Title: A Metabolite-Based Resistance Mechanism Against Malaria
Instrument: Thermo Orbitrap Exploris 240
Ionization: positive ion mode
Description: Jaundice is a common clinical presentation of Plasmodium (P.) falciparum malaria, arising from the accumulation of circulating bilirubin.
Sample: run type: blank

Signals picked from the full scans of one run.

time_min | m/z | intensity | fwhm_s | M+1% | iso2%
4.07 | 312.253 | 1.1e4 | 40 | - | -
4.08 | 477.309 | 1.3e4 | 52 | - | -
4.08 | 453.324 | 1.1e4 | 6 | - | -
4.08 | 103.131 | 1.1e4 | 17 | - | -
4.08 | 141.113 | 1.1e4 | 28 | - | -
4.10 | 412.290 | 1.3e4 | 89 | - | -
4.10 | 284.961 | 1.0e4 | 18 | - | -
4.10 | 183.101 | 9.8e3 | 28 | - | -
4.11 | 160.133 | 1.6e4 | 25 | - | -
4.11 | 423.274 | 9.6e3 | 15 | - | -
4.13 | 180.138 | 1.1e4 | 14 | - | -
4.13 | 421.334 | 1.0e4 | 10 | - | -
4.13 | 321.226 | 9.9e3 | 14 | - | -
4.14 | 454.373 | 1.7e4 | 239 | - | -
4.14 | 102.055 | 1.1e4 | 30 | - | -
4.16 | 127.072 | 2.8e4 | 23 | - | -
4.16 | 401.261 | 1.3e4 | 5 | - | -
4.16 | 585.475 | 1.2e4 | 34 | - | -
4.16 | 237.232 | 1.1e4 | 15 | - | -
4.16 | 77.079 | 9.9e3 | 10 | - | -
4.17 | 206.066 | 1.5e4 | 412 | - | -
4.17 | 284.178 | 1.2e4 | 39 | - | -
4.17 | 425.286 | 1.1e4 | 35 | - | -
4.17 | 233.913 | 1.1e4 | 29 | - | -
4.17 | 291.252 | 9.5e3 | 10 | - | -
4.19 | 183.099 | 1.4e4 | 38 | - | -
4.21 | 107.967 | 1.5e4 | 9 | - | -
4.21 | 524.861 | 1.3e4 | 10 | - | -
4.21 | 422.347 | 1.3e4 | 36 | - | -
4.21 | 157.170 | 1.0e4 | 27 | - | -
4.22 | 209.201 | 1.5e4 | 115 | - | -
4.24 | 201.975 | 4.0e4 | 12 | - | -
4.24 | 202.973 | 3.6e4 | 11 | - | -
4.24 | 203.971 | 1.7e4 | 9 | - | -
4.24 | 123.940 | 1.1e4 | 11 | - | -
4.25 | 210.112 | 1.7e4 | 23 | - | -
4.25 | 196.133 | 1.5e4 | 138 | - | -
4.25 | 342.247 | 1.3e4 | 28 | - | -
4.25 | 686.199 | 1.1e4 | 38 | - | -
4.27 | 546.373 | 1.5e4 | 80 | - | -
4.27 | 340.232 | 1.3e4 | 119 | - | -
4.27 | 101.059 | 1.3e4 | 17 | - | -
4.27 | 542.425 | 1.2e4 | 27 | - | -
4.27 | 91.006 | 1.2e4 | 17 | - | -
4.27 | 496.383 | 1.1e4 | 32 | - | -
4.27 | 453.324 | 1.0e4 | 22 | - | -
4.27 | 286.958 | 9.9e3 | 11 | - | -
4.30 | 136.112 | 9.6e3 | 16 | - | -
4.31 | 198.185 | 1.5e4 | 177 | - | -
4.31 | 74.071 | 1.4e4 | 12 | - | -
4.31 | 150.112 | 1.1e4 | 11 | - | -
4.34 | 601.470 | 1.1e4 | 38 | - | -
4.34 | 484.347 | 9.6e3 | 6 | - | -
4.36 | 183.149 | 1.3e4 | 45 | - | -
4.36 | 364.232 | 1.1e4 | 20 | - | -
4.36 | 521.335 | 9.8e3 | 7 | - | -
4.36 | 255.195 | 9.7e3 | 29 | - | -
4.36 | 255.159 | 9.6e3 | 13 | - | -
4.39 | 230.247 | 1.2e4 | 108 | - | -
4.39 | 261.148 | 9.6e3 | 8 | - | -
4.41 | 210.112 | 2.1e4 | 9 | - | -
4.41 | 137.045 | 1.1e4 | 48 | - | -
4.42 | 332.317 | 2.4e4 | 32 | - | -
4.42 | 112.018 | 1.2e4 | 18 | - | -
4.42 | 163.133 | 1.1e4 | 66 | - | -
4.42 | 401.261 | 1.1e4 | 10 | - | -
4.44 | 393.297 | 1.2e4 | 19 | - | -
4.44 | 192.976 | 1.1e4 | 43 | - | -
4.44 | 242.175 | 1.1e4 | 11 | - | -
4.44 | 125.986 | 9.6e3 | 14 | - | -
4.44 | 237.232 | 9.6e3 | 11 | - | -
4.45 | 392.373 | 1.1e4 | 23 | - | -
4.45 | 187.981 | 1.0e4 | 10 | - | -
4.45 | 421.335 | 9.7e3 | 10 | - | -
4.47 | 334.222 | 1.1e4 | 6 | - | -
4.48 | 222.112 | 1.1e4 | 31 | - | -
4.48 | 686.200 | 1.1e4 | 11 | - | -
4.48 | 60.055 | 1.1e4 | 14 | - | -
4.48 | 228.159 | 1.1e4 | 6 | - | -
4.48 | 128.107 | 1.0e4 | 4 | - | -
4.48 | 157.133 | 9.8e3 | 13 | - | -
4.48 | 79.021 | 9.6e3 | 6 | - | -
4.50 | 149.128 | 1.2e4 | 17 | - | -
4.50 | 101.059 | 1.2e4 | 47 | - | -
4.51 | 180.138 | 1.0e4 | 10 | - | -
4.53 | 210.111 | 1.9e4 | 9 | - | -
4.53 | 524.862 | 1.2e4 | 12 | - | -
4.53 | 300.228 | 1.1e4 | 56 | - | -
4.53 | 272.185 | 1.0e4 | 31 | - | -
4.54 | 134.098 | 1.7e4 | 16 | - | -
4.54 | 333.913 | 1.4e4 | 28 | - | -
4.54 | 190.957 | 1.1e4 | 13 | - | -
4.56 | 394.345 | 1.1e4 | 47 | - | -
4.56 | 176.952 | 1.1e4 | 37 | - | -
4.56 | 273.130 | 9.5e3 | 6 | - | -
4.57 | 299.182 | 1.3e4 | 68 | - | -
4.57 | 688.519 | 1.2e4 | 31 | - | -
4.57 | 103.131 | 1.1e4 | 34 | - | -
4.57 | 215.175 | 9.6e3 | 14 | - | -
4.59 | 485.358 | 1.8e4 | 21 | - | -
4.59 | 269.258 | 1.4e4 | 54 | - | -
4.59 | 410.347 | 1.3e4 | 24 | - | -
4.59 | 360.237 | 1.2e4 | 33 | - | -
4.60 | 615.486 | 1.6e4 | 163 | - | -
4.60 | 148.096 | 1.2e4 | 18 | - | -
4.60 | 90.976 | 1.1e4 | 11 | - | -
4.60 | 283.274 | 1.1e4 | 12 | - | -
4.60 | 412.290 | 1.0e4 | 8 | - | -
4.60 | 585.475 | 1.0e4 | 10 | - | -
4.62 | 210.135 | 2.0e4 | 106 | - | -
4.62 | 287.146 | 1.8e4 | 117 | - | -
4.62 | 356.263 | 1.3e4 | 17 | - | -
4.62 | 223.216 | 1.0e4 | 11 | - | -
4.64 | 311.209 | 1.1e4 | 29 | - | -
4.64 | 546.875 | 9.9e3 | 5 | - | -
4.65 | 498.399 | 1.4e4 | 89 | - | -
4.65 | 192.976 | 1.1e4 | 16 | - | -
4.67 | 210.112 | 1.9e4 | 10 | - | -
4.67 | 447.342 | 1.9e4 | 164 | - | -
4.67 | 306.027 | 1.7e4 | 22 | - | -
4.67 | 197.128 | 9.5e3 | 22 | - | -
4.68 | 322.258 | 1.4e4 | 102 | - | -
4.68 | 702.534 | 1.3e4 | 17 | - | -
4.70 | 332.319 | 2.2e4 | 42 | - | -
4.70 | 126.055 | 1.3e4 | 65 | - | -
4.70 | 282.191 | 1.1e4 | 6 | - | -
4.70 | 141.113 | 1.1e4 | 20 | - | -
4.70 | 327.381 | 1.0e4 | 8 | - | -
4.71 | 206.138 | 1.3e4 | 31 | - | -
4.71 | 296.206 | 1.0e4 | 12 | - | -
4.71 | 426.269 | 9.5e3 | 8 | - | -
4.73 | 277.200 | 2.7e4 | 165 | - | -
4.73 | 601.470 | 1.2e4 | 15 | - | -
4.73 | 342.211 | 1.1e4 | 13 | - | -
4.74 | 209.201 | 1.4e4 | 27 | - | -
4.74 | 496.383 | 1.1e4 | 17 | - | -
4.74 | 284.331 | 1.0e4 | 23 | - | -
4.76 | 402.232 | 1.6e4 | 163 | - | -
4.76 | 284.294 | 1.5e4 | 204 | - | -
4.76 | 274.164 | 1.5e4 | 50 | - | -
4.76 | 224.128 | 1.4e4 | 64 | - | -
4.76 | 300.228 | 1.4e4 | 33 | - | -
4.76 | 77.042 | 1.2e4 | 93 | - | -
4.76 | 399.250 | 1.2e4 | 87 | - | -
4.76 | 410.347 | 1.2e4 | 8 | - | -
4.76 | 312.253 | 1.0e4 | 39 | - | -
4.76 | 301.175 | 1.0e4 | 15 | - | -
4.77 | 171.138 | 2.7e4 | 307 | - | -
4.77 | 210.112 | 2.0e4 | 22 | - | -
4.77 | 211.144 | 1.5e4 | 155 | - | -
4.77 | 214.143 | 1.5e4 | 174 | - | -
4.77 | 109.101 | 1.2e4 | 21 | - | -
4.79 | 401.261 | 1.3e4 | 9 | - | -
4.79 | 213.159 | 1.2e4 | 27 | - | -
4.79 | 270.050 | 1.1e4 | 9 | - | -
4.80 | 420.270 | 2.1e4 | 36 | - | -
4.80 | 396.358 | 1.7e4 | 99 | - | -
4.80 | 275.110 | 1.7e4 | 93 | - | -
4.80 | 329.004 | 1.5e4 | 147 | - | -
4.80 | 270.154 | 1.5e4 | 223 | - | -
4.80 | 365.345 | 1.2e4 | 17 | - | -
4.80 | 327.227 | 1.0e4 | 8 | - | -
4.82 | 172.100 | 2.2e4 | 16 | - | -
4.82 | 125.097 | 2.2e4 | 15 | - | -
4.82 | 446.259 | 1.2e4 | 40 | - | -
4.82 | 128.107 | 1.2e4 | 11 | - | -
4.82 | 279.180 | 1.1e4 | 16 | - | -
4.84 | 111.519 | 4.1e4 | 236 | - | -
4.84 | 184.144 | 2.8e4 | 46 | - | -
4.84 | 286.982 | 1.5e4 | 18 | - | -
4.84 | 524.862 | 1.4e4 | 14 | - | -
4.84 | 183.078 | 1.3e4 | 102 | - | -
4.84 | 172.097 | 1.1e4 | 16 | - | -
4.84 | 255.159 | 1.0e4 | 7 | - | -
4.84 | 343.295 | 9.8e3 | 16 | - | -
4.85 | 172.101 | 4.6e4 | 18 | - | -
4.85 | 315.058 | 2.0e4 | 19 | - | -
4.85 | 170.128 | 1.6e4 | 78 | - | -
4.85 | 430.363 | 1.6e4 | 94 | - | -
4.85 | 421.106 | 1.6e4 | 11 | - | -
4.85 | 173.128 | 1.5e4 | 471 | - | -
4.85 | 231.083 | 1.5e4 | 75 | - | -
4.85 | 354.311 | 1.4e4 | 65 | - | -
4.85 | 394.315 | 1.3e4 | 67 | - | -
4.85 | 137.046 | 1.1e4 | 13 | - | -
4.85 | 183.112 | 9.8e3 | 17 | - | -
4.87 | 155.080 | 3.8e4 | 18 | - | -
4.87 | 173.103 | 2.7e4 | 18 | - | -
4.87 | 125.097 | 2.7e4 | 6 | - | -
4.87 | 196.106 | 2.5e4 | 16 | - | -
4.87 | 137.069 | 2.3e4 | 15 | - | -
4.87 | 399.124 | 2.2e4 | 12 | - | -
4.87 | 403.291 | 1.9e4 | 25 | - | -
4.87 | 109.074 | 1.6e4 | 6 | - | -
4.87 | 832.238 | 1.4e4 | 21 | - | -
4.87 | 187.984 | 1.3e4 | 39 | - | -
4.87 | 204.113 | 1.1e4 | 17 | - | -
4.87 | 169.097 | 1.1e4 | 45 | - | -
4.87 | 232.165 | 1.0e4 | 40 | - | -
4.87 | 363.212 | 1.0e4 | 9 | - | -
